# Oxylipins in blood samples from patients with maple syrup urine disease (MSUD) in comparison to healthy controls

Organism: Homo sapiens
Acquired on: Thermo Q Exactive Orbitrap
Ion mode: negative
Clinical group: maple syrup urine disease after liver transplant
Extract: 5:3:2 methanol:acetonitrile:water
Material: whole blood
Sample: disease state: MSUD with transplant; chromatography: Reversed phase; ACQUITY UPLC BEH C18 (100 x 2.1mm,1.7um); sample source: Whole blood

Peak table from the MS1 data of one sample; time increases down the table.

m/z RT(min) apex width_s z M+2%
257.103 2.00 3.8e5 7 1 -
195.050 2.00 5.2e4 107 - -
152.034 2.01 3.7e5 5 - -
228.088 2.01 1.6e5 5 - -
499.187 2.01 1.3e5 2 - -
272.089 2.01 1.1e5 17 - -
518.219 2.01 5.8e4 10 - -
190.949 2.01 3.9e4 10 - -
159.981 2.01 3.9e4 7 - -
140.034 2.01 6.4e4 5 - -
132.029 2.01 5.7e4 20 - -
618.188 2.01 5.2e4 14 - -
170.832 2.01 4.5e4 5 - -
196.097 2.01 4.1e4 4 - -
115.075 2.01 3.8e4 2 - -
138.889 2.01 3.7e4 4 - -
272.959 2.02 3.9e4 4 - -
514.186 2.03 8.3e4 15 - -
232.059 2.03 5.5e4 7 - -
160.975 2.03 1.9e5 62 - -
483.162 2.03 5.1e4 6 - -
617.738 2.04 2.7e5 2 2 -
306.060 2.04 9.3e4 5 - -
294.056 2.04 6.3e4 3 - -
333.111 2.04 5.8e4 8 - -
558.143 2.04 5.5e4 7 - -
115.014 2.04 3.7e4 3 - -
208.973 2.05 4.5e4 34 - -
343.140 2.06 3.2e5 8 1 -
710.351 2.06 1.1e5 3 2 -
155.943 2.06 5.9e4 37 - -
188.010 2.06 4.1e4 8 - -
463.943 2.06 3.7e4 2 - -
482.159 2.06 2.3e5 7 - -
492.203 2.07 2.7e5 8 1 -
476.208 2.07 1.5e5 8 1 -
454.163 2.08 2.6e5 5 1 -
209.079 2.08 1.2e5 6 - -
546.213 2.08 6.6e4 8 - -
530.148 2.08 4.7e4 3 - -
138.979 2.08 4.0e4 7 - -
167.070 2.08 3.7e4 7 - -
192.066 2.09 2.0e5 4 - -
528.202 2.09 1.3e5 6 - -
363.120 2.09 5.6e4 26 - -
154.990 2.09 5.3e4 67 - -
146.024 2.09 5.1e4 20 - -
198.885 2.09 4.3e4 5 - -
139.006 2.09 3.8e4 3 - -
317.161 2.09 3.6e4 4 - -
143.070 2.09 3.9e5 38 - -
328.059 2.09 1.1e5 21 - -
104.952 2.09 9.9e4 60 - -
245.139 2.09 8.7e4 8 - -
127.039 2.09 8.4e4 3 - -
419.147 2.09 8.3e4 4 - -
114.055 2.09 6.7e4 38 - -
769.252 2.09 5.7e4 7 - -
232.998 2.09 5.0e4 88 - -
100.003 2.09 4.2e4 11 - -
111.044 2.09 3.6e4 10 - -
151.988 2.10 5.3e4 80 - -
197.081 2.10 4.5e4 19 - -
504.203 2.10 4.3e4 3 - -
479.970 2.10 3.9e4 9 - -
133.013 2.10 3.7e4 37 - -
297.135 2.10 2.7e5 5 1 -
548.229 2.10 1.1e5 6 1 -
175.097 2.10 8.5e4 7 - -
716.319 2.10 7.5e4 1 - -
345.110 2.10 7.1e4 6 - -
130.065 2.10 5.3e4 4 - -
113.059 2.10 4.7e4 108 - -
261.135 2.10 4.1e4 8 - -
313.129 2.10 3.7e4 3 - -
189.113 2.11 3.1e5 5 - -
216.124 2.11 9.6e4 9 - -
488.208 2.11 9.5e4 5 - -
174.055 2.11 6.6e4 5 - -
486.192 2.11 5.1e4 4 - -
129.091 2.11 4.2e4 34 - -
145.061 2.11 4.0e4 5 - -
166.050 2.11 3.9e4 15 - -
240.088 2.12 6.4e4 4 - -
181.086 2.12 4.3e4 13 - -
216.919 2.12 4.1e4 6 - -
588.259 2.12 3.7e4 3 - -
610.693 2.12 3.6e4 2 - -
132.980 2.13 5.3e4 100 - -
200.092 2.13 3.3e5 9 1 -
156.102 2.13 3.3e5 8 - -
160.975 2.13 1.9e5 3 - -
474.156 2.13 1.1e5 5 - -
417.131 2.13 1.1e5 4 - -
608.309 2.13 6.9e4 2 - -
210.950 2.13 4.6e4 89 - -
221.082 2.13 4.3e4 3 - -
163.039 2.13 4.0e4 7 - -
268.080 2.13 3.8e4 4 - -
234.077 2.14 1.2e5 9 - -
582.269 2.14 5.6e4 11 - -
560.183 2.14 4.3e4 2 - -
579.027 2.14 4.0e4 2 - -
211.046 2.15 3.6e5 3 - -
194.045 2.15 2.0e5 8 - -
496.174 2.15 1.0e5 10 - -
524.300 2.15 8.9e4 33 - -
483.912 2.15 8.7e4 4 - -
361.971 2.15 6.8e4 3 - -
245.067 2.15 5.4e4 7 - -
273.088 2.15 4.3e4 4 - -
693.869 2.15 3.4e5 2 2 -
245.049 2.15 3.3e5 6 - -
165.040 2.15 2.1e5 4 - -
183.102 2.15 1.2e5 28 - -
150.055 2.15 9.6e4 38 - -
208.061 2.15 6.7e4 20 - -
190.087 2.16 9.3e4 8 - -
127.039 2.16 9.2e4 79 - -
238.579 2.16 7.6e4 5 - -
227.092 2.16 5.7e4 23 - -
269.151 2.16 5.2e4 5 - -
179.034 2.16 3.8e4 6 - -
149.008 2.16 3.8e4 2 - -
132.073 2.16 3.8e4 3 - -
160.975 2.18 1.8e5 3 - -
541.266 2.18 1.8e5 4 1 -
381.107 2.18 1.7e5 3 - -
135.043 2.18 9.7e4 86 - -
155.070 2.18 7.9e4 45 - -
331.130 2.18 4.2e5 4 1 -
238.077 2.18 2.8e5 7 - -
329.115 2.18 1.8e5 4 - -
256.117 2.18 1.6e5 7 - -
502.187 2.18 1.2e5 7 - -
399.118 2.18 8.6e4 4 - -
500.208 2.18 8.0e4 6 - -
375.120 2.18 6.3e4 11 - -
182.988 2.18 5.9e4 12 - -
319.192 2.18 5.5e4 3 - -
301.166 2.18 5.5e4 19 - -
212.979 2.18 5.3e4 17 - -
147.957 2.18 3.6e4 12 - -
377.136 2.19 1.3e5 3 - -
610.191 2.19 6.2e4 11 2 -
246.075 2.19 4.7e4 16 - -
280.097 2.19 4.5e4 4 - -
560.226 2.19 4.2e4 9 - -
264.966 2.19 3.9e4 1 - -
179.056 2.19 5.2e4 3 - -
182.045 2.19 5.2e4 31 - -
335.650 2.20 7.2e4 5 - -
397.151 2.20 6.1e4 5 - -
387.185 2.21 2.3e5 3 - -
138.018 2.21 1.6e5 7 - -
527.250 2.21 7.4e4 5 - -
241.108 2.21 7.1e4 39 - -
472.643 2.21 5.1e4 8 - -
580.254 2.21 4.8e4 11 - -
490.187 2.21 4.7e4 3 - -
188.100 2.21 4.7e4 8 - -
333.110 2.21 4.0e4 5 - -
168.102 2.21 3.9e4 5 - -
559.903 2.21 3.6e4 15 - -
239.085 2.21 1.8e5 9 2 -
149.060 2.21 1.4e5 4 - -
411.118 2.21 7.1e4 3 - -
275.150 2.21 6.5e4 17 - -
299.104 2.21 6.3e4 6 - -
196.061 2.21 4.3e4 24 - -
275.018 2.21 4.1e4 10 - -
225.060 2.22 9.5e4 39 - -
574.242 2.22 9.3e4 8 - -
444.181 2.22 3.8e4 2 - -
177.055 2.22 3.7e4 6 - -
214.145 2.22 1.3e5 9 - -
198.040 2.22 6.4e4 30 - -
407.208 2.22 5.6e4 11 - -
353.112 2.22 4.3e4 2 - -
244.998 2.22 3.6e4 14 - -
160.975 2.23 1.8e5 3 - -
102.955 2.23 1.8e5 154 - -
225.069 2.23 1.5e5 14 - -
199.097 2.23 1.4e5 35 - -
385.170 2.23 1.4e5 5 - -
168.029 2.23 8.1e4 4 - -
588.259 2.23 3.6e4 4 - -
539.250 2.24 2.7e5 4 1 -
223.028 2.24 2.5e5 4 - -
156.980 2.24 1.3e5 210 - -
241.039 2.24 5.1e4 3 - -
153.091 2.24 4.8e4 28 - -
268.083 2.24 1.1e5 3 - -
495.224 2.24 8.9e4 5 - -
127.075 2.24 6.5e4 63 - -
143.034 2.24 5.7e4 113 - -
287.612 2.24 5.1e4 4 - -
138.979 2.24 3.6e4 90 - -
315.145 2.24 3.6e4 9 - -
189.113 2.25 2.3e5 5 - -
